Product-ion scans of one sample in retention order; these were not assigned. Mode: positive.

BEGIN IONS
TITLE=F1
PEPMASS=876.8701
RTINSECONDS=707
265.2513 1
519.5137 2
533.5292 26
535.5463 3
547.5460 13
549.5621 5
561.5618 10
563.5778 1
575.5027 8
575.5748 2
576.5085 7
577.5193 100
577.5910 18
578.5232 4
579.5298 8
589.5931 14
591.6089 13
602.5230 5
603.5353 62
603.6076 12
605.5459 4
605.6242 93
617.6223 4
619.6391 3
691.6522 8
789.6235 3
859.7759 5
859.8510 3
END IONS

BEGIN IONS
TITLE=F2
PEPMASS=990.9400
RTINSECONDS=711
549.4843 2
577.5146 8
605.5477 21
633.5793 1
661.6064 1
689.6404 21
691.6545 25
717.6736 10
719.6894 2
745.7119 1
905.7582 3
908.7725 1
987.7835 1
990.9381 100
END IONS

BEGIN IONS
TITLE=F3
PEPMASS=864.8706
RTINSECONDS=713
313.3095 1
507.5135 3
521.5296 9
535.5463 24
549.5613 11
563.5770 7
565.5192 3
577.5189 2
577.5938 22
591.5345 3
591.6061 68
599.4984 1
605.6235 15
619.6401 4
681.5863 2
723.4880 1
782.5687 7
805.5728 3
835.6484 1
847.8592 1
864.8735 100
END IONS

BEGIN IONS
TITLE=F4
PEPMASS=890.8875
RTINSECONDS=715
313.3098 1
519.5146 1
533.5299 7
535.5435 4
547.5449 10
549.5614 2
561.5600 12
563.5750 4
575.5767 4
577.5944 1
589.5909 3
591.5311 2
591.6072 17
603.5333 1
603.6076 7
605.6221 7
617.6212 17
619.6389 40
631.6368 2
633.6505 1
645.6527 1
789.6161 1
873.8652 3
890.8894 100
END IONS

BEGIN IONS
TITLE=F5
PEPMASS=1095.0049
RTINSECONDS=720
571.4717 1
599.5053 10
795.7117 2
795.7424 1
797.7352 18
799.7563 3
823.7719 1
979.9166 1
1009.9058 1
1029.8495 1
1059.9718 1
1077.9824 9
1094.9968 100
END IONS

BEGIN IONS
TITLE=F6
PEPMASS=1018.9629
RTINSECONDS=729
523.4702 1
549.4869 1
551.5021 1
577.5192 6
605.5486 6
633.5809 13
661.6104 3
689.6422 14
717.6738 8
719.6904 22
745.7050 9
747.7198 1
773.7362 1
1001.9403 1
1018.9712 100
END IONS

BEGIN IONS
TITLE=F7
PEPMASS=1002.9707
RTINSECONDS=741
591.5713 9
619.6016 95
645.6114 1
647.6313 19
659.6019 1
661.6140 1
673.6473 7
675.6620 82
687.6251 3
701.6830 2
715.6588 19
743.6854 2
985.9492 17
1002.9754 100
END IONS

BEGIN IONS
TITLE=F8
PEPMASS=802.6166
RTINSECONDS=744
184.0727 8
265.2549 1
349.3431 2
460.2287 1
603.5355 2
617.5618 1
621.6175 1
622.6075 2
661.5598 1
661.6113 26
687.6271 100
739.4372 2
741.4684 1
742.4630 6
742.5340 1
744.5671 1
749.4709 3
759.5275 2
766.4663 1
766.5090 5
767.4930 1
784.6465 2
785.5970 5
END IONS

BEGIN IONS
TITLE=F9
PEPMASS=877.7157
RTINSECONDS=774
575.5040 3
576.5061 6
577.5173 33
578.5199 58
579.5267 3
580.5353 3
597.4799 2
602.5274 1
603.5374 17
604.5356 39
605.5445 2
606.5522 2
690.6617 1
691.6437 2
692.6525 5
790.6284 2
792.5753 1
817.5457 2
860.7861 3
875.0057 2
877.7142 100
END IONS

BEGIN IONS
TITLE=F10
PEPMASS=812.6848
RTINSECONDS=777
184.0734 27
185.0779 3
207.9987 26
264.2690 20
341.3042 3
605.5483 17
614.6219 9
627.5341 56
629.5386 7
632.6312 45
650.6409 15
725.5085 8
752.4747 4
752.5349 3
753.5330 11
794.6833 100
END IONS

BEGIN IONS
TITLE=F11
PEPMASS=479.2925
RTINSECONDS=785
88.1138 100
89.1170 23
479.2970 2
END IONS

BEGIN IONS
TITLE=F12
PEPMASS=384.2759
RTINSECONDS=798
57.0748 3
73.0299 3
81.0724 2
88.1134 39
102.1295 18
107.0489 2
121.0667 3
168.1509 2
193.0862 5
214.1565 3
227.1290 9
255.1235 24
255.2206 2
283.1732 3
288.9323 7
296.2975 2
297.1856 4
297.2335 17
299.0017 3
311.1946 4
323.9147 3
323.9240 3
323.9979 6
324.0197 3
343.1337 2
367.2666 18
367.3695 5
384.2768 100
END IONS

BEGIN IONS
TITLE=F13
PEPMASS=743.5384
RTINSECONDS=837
155.0091 2
269.2296 2
287.2352 3
288.2382 5
339.2898 2
341.3045 6
342.3049 8
353.2282 2
371.1031 2
413.2677 3
421.2665 3
422.2766 3
470.3602 2
602.5198 11
627.5421 2
628.5385 88
639.2529 2
645.4793 8
683.2499 3
683.3901 8
685.4373 2
708.5204 5
725.4286 3
725.5902 2
726.4789 4
726.5217 17
741.0411 4
743.5461 100
END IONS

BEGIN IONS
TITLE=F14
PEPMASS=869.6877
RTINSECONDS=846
184.0742 3
207.9969 2
413.2807 1
601.5035 1
662.6042 1
684.5951 5
725.4975 2
782.5786 2
784.5759 13
809.4789 1
809.5624 1
809.5878 1
809.6340 1
810.5861 1
811.6019 5
811.6445 1
852.7167 1
869.6895 100
END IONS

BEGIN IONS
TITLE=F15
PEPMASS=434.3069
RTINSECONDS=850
88.1138 49
102.1284 9
149.0235 1
254.9063 4
286.8978 5
296.9151 12
320.9014 3
333.1227 1
347.2325 3
349.1261 1
351.2040 6
351.2259 1
356.9342 28
356.9686 10
373.9671 17
373.9929 5
374.0229 2
381.3148 1
399.2665 2
399.2856 2
399.3251 5
399.3468 2
417.2475 5
417.3421 9
434.3077 100
END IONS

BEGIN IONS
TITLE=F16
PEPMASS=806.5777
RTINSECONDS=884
184.0733 9
413.2648 3
414.2716 6
415.2733 5
416.2749 2
689.6411 2
690.6382 1
691.6511 20
695.3069 1
721.4665 1
743.4590 1
746.4969 2
747.4790 2
748.4875 1
770.4778 1
789.6270 1
806.5703 100
END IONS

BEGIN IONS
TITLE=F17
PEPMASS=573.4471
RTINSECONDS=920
59.0626 100
88.1135 12
355.2821 14
403.1298 12
412.3452 15
413.2584 14
413.2771 10
414.2762 8
415.2735 16
415.2895 16
432.1958 8
437.2228 8
453.1714 11
453.1894 41
453.2327 11
469.2430 20
513.1228 9
513.1707 9
513.1807 9
513.2147 15
513.2508 31
515.1381 9
538.3356 9
538.5025 11
556.2241 14
556.2804 26
556.4069 7
556.4299 12
END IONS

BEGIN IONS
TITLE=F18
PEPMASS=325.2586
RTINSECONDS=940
84.0826 5
88.1135 100
102.1279 3
127.0876 3
139.0158 3
180.1799 2
181.0610 3
182.1251 2
196.1410 3
208.1680 10
222.9714 7
223.1076 8
224.1042 5
224.1358 7
238.1536 18
241.0866 3
242.1477 3
242.1867 15
264.9530 2
264.9771 3
264.9916 10
265.1127 4
265.1414 2
266.1912 7
283.1568 2
283.1841 5
308.1789 8
325.2618 78
END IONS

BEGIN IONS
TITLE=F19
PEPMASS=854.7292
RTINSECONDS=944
184.0730 1
576.5075 1
598.4857 1
739.6494 1
767.4644 1
769.4657 1
772.5176 3
791.4543 1
794.6010 1
796.5944 1
837.5517 2
854.7266 100
END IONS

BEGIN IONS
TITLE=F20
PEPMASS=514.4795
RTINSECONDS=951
88.1137 96
102.1280 4
133.0861 3
301.1410 11
329.2078 2
413.2670 100
514.4800 85
END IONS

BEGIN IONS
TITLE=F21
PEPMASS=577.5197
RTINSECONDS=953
88.1132 1
102.1290 6
104.9919 2
135.1166 2
148.0853 1
178.1162 3
186.9965 4
278.2205 2
301.1408 3
413.2676 65
455.7995 4
457.0117 1
457.2576 2
500.9089 2
517.1930 1
517.2145 2
517.2418 3
517.2816 2
519.3178 2
525.8755 2
525.8948 1
526.8987 2
559.9550 1
559.9720 1
560.2545 5
560.3917 9
560.4171 1
577.5169 100
END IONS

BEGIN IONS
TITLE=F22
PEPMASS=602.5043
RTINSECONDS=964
88.1136 100
212.1207 31
357.0806 4
416.2608 3
417.2567 9
482.2074 3
507.1575 15
525.2212 16
537.2490 4
END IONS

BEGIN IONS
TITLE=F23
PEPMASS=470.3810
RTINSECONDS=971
88.1135 39
100.1111 2
102.1299 11
118.1241 2
289.9542 3
369.3460 2
369.3623 2
385.1791 16
411.2501 1
453.3624 5
470.3851 100
END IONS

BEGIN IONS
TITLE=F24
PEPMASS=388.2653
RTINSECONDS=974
73.0481 6
88.1139 48
89.0622 5
101.0599 7
102.1292 24
107.9679 4
111.0457 10
129.0546 40
133.0868 11
147.0661 11
149.0411 2
153.0733 2
177.1140 7
241.1805 13
250.9633 2
259.1915 21
267.0037 31
303.0274 7
327.9091 6
327.9478 7
328.0105 2
328.0858 18
353.2586 4
355.0703 48
371.1007 45
371.1902 7
371.2264 76
371.3157 100
END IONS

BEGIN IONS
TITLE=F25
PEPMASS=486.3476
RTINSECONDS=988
59.0631 6
88.1132 36
102.1293 2
223.9650 2
269.1094 2
295.9609 2
321.2067 4
343.1293 4
354.0811 4
357.0832 3
382.0089 4
385.2184 5
412.2768 2
413.2589 4
425.2360 2
425.9689 6
426.0746 3
426.1577 2
426.2531 4
426.3413 5
433.3651 2
442.0731 2
451.2971 3
451.4093 5
456.3291 4
469.1487 3
469.3612 2
486.3543 100
END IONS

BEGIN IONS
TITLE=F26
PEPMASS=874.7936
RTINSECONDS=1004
184.0736 10
185.0767 2
575.5030 38
576.5078 1
577.5178 24
601.5190 29
603.5334 8
689.6431 100
816.6413 1
857.7572 4
END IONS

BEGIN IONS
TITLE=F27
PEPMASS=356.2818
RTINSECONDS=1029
57.0715 5
59.0605 4
88.1141 62
102.1291 26
121.0648 19
133.0835 4
135.0037 8
165.0895 14
227.1281 100
234.9075 4
235.8950 11
242.9254 14
253.1462 18
255.1378 4
260.9362 32
278.9471 9
295.9438 15
295.9714 8
295.9915 4
297.1484 4
321.2740 12
325.1449 4
339.1795 10
339.2382 5
339.2564 11
339.2945 13
339.3439 10
356.2816 98
END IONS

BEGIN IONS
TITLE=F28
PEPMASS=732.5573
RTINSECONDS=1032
88.1133 1
184.0732 14
339.2903 1
340.2930 2
341.2946 2
392.2839 1
393.2951 1
394.2951 1
547.3341 1
591.5442 2
732.5532 100
END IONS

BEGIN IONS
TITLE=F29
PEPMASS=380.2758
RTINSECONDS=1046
59.0616 1
60.0841 2
88.1134 16
98.9779 4
102.1286 100
133.9823 2
195.1230 8
201.0464 9
214.9591 4
225.9284 2
251.0514 6
256.9695 4
259.9399 30
279.0932 72
279.1813 1
285.9476 3
293.1997 2
297.1591 5
297.2002 2
319.8781 1
319.9633 2
319.9961 6
320.1721 3
338.9701 9
339.1497 4
363.2043 4
363.3068 11
380.2733 40
END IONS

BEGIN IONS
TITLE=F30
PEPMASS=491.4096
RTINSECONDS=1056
59.0622 4
83.0874 8
84.0853 5
88.1134 8
100.1131 100
101.1120 49
102.1283 3
149.0210 2
367.3297 3
371.2212 4
392.2896 13
431.1684 2
END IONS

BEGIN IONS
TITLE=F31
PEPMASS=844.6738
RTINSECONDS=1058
184.0734 11
573.4866 1
659.5960 11
827.6699 1
844.6769 100
END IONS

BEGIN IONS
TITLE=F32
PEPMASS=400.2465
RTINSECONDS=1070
74.0992 4
88.0740 1
88.1137 100
89.1196 2
102.1264 2
165.0891 3
198.8945 2
203.1871 2
271.1534 27
278.8452 2
294.8853 1
299.1664 1
311.2879 1
313.1766 1
339.8928 2
340.0020 7
347.3203 1
365.1809 2
383.2617 2
383.2779 10
383.3111 2
383.3678 3
400.2476 56
END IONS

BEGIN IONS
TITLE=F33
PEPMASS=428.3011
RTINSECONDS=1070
59.0687 1
60.0818 4
73.0310 2
88.1133 62
98.9811 1
100.1134 13
102.1293 52
121.0681 5
121.0761 1
128.9571 2
147.0863 3
155.0039 6
165.0907 1
271.1373 5
271.1495 17
277.2249 1
299.1443 7
344.9688 1
368.0807 5
368.1538 2
383.2683 5
393.2410 3
411.2505 4
411.2662 1
411.3278 4
428.3046 100
END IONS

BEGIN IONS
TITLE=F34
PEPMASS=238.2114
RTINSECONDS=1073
84.0823 3
88.1128 100
89.1171 4
95.0250 1
98.9771 2
112.0501 1
136.9216 4
154.0596 1
154.0945 3
155.0832 1
155.1164 2
177.9473 2
178.0931 1
179.0842 3
180.1041 1
182.0804 1
196.1097 4
196.1441 5
221.1475 4
238.2121 17
END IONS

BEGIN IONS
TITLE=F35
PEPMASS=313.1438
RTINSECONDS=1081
65.0417 2
84.0841 1
88.1112 3
91.0559 67
102.1284 2
149.0245 100
181.0818 1
184.1029 3
205.0819 33
212.1057 2
212.1273 1
227.1044 2
228.1456 2
239.0727 4
252.9253 2
254.1369 2
268.1329 2
271.9377 3
294.9079 1
295.1874 2
296.1769 4
296.1879 2
313.1429 45
END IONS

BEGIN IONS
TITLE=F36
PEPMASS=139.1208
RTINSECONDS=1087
56.0526 5
56.0604 1
56.9716 4
77.0398 1
79.0560 1
83.0625 1
93.0697 1
97.0407 2
97.0770 58
97.9949 1
102.9662 1
109.0751 1
121.0396 4
122.0919 1
123.0967 3
139.1237 100
END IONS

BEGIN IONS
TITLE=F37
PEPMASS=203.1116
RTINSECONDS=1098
82.9983 100
98.9734 4
101.0091 70
101.9473 7
101.9711 5
108.0861 3
111.0039 5
119.0224 2
125.0254 3
128.0586 2
131.0967 2
143.0191 20
143.0561 86
147.1167 1
151.0701 1
161.0269 1
161.0646 7
162.0355 2
203.1118 64
END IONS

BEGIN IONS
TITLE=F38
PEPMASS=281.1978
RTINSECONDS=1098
98.9763 76
100.9738 34
127.0850 16
136.0402 6
152.9154 7
158.9969 26
159.0333 28
159.0655 15
159.9996 14
160.9908 21
161.0049 46
161.0292 16
161.0408 6
180.0758 12
198.0870 15
198.1204 13
219.0572 10
219.0886 8
221.0172 20
221.0471 11
221.0747 23
221.1198 10
222.0800 10
236.9344 17
239.1495 52
253.1659 7
254.9410 6
281.1970 100
END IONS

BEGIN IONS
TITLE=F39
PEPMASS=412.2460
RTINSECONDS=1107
55.0654 3
59.0631 3
83.0881 7
88.1129 22
100.1141 75
102.1251 3
149.0257 4
195.9139 5
208.1674 4
217.0523 5
262.9799 5
263.9290 5
274.9322 7
290.9488 6
291.9367 10
311.1248 7
311.1551 6
321.1194 3
325.1955 4
325.2146 3
325.2864 19
351.9780 3
352.0045 3
395.2078 7
395.2863 3
395.3144 7
395.3871 10
412.2487 100
END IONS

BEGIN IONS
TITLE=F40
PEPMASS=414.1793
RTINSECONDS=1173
88.0778 2
88.1133 100
100.1115 2
102.1285 21
414.1850 28
END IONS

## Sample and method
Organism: Mus musculus
Sample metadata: material: sciatic nerve; genotype: db/m; health: control; enos background: +/+
Dataset: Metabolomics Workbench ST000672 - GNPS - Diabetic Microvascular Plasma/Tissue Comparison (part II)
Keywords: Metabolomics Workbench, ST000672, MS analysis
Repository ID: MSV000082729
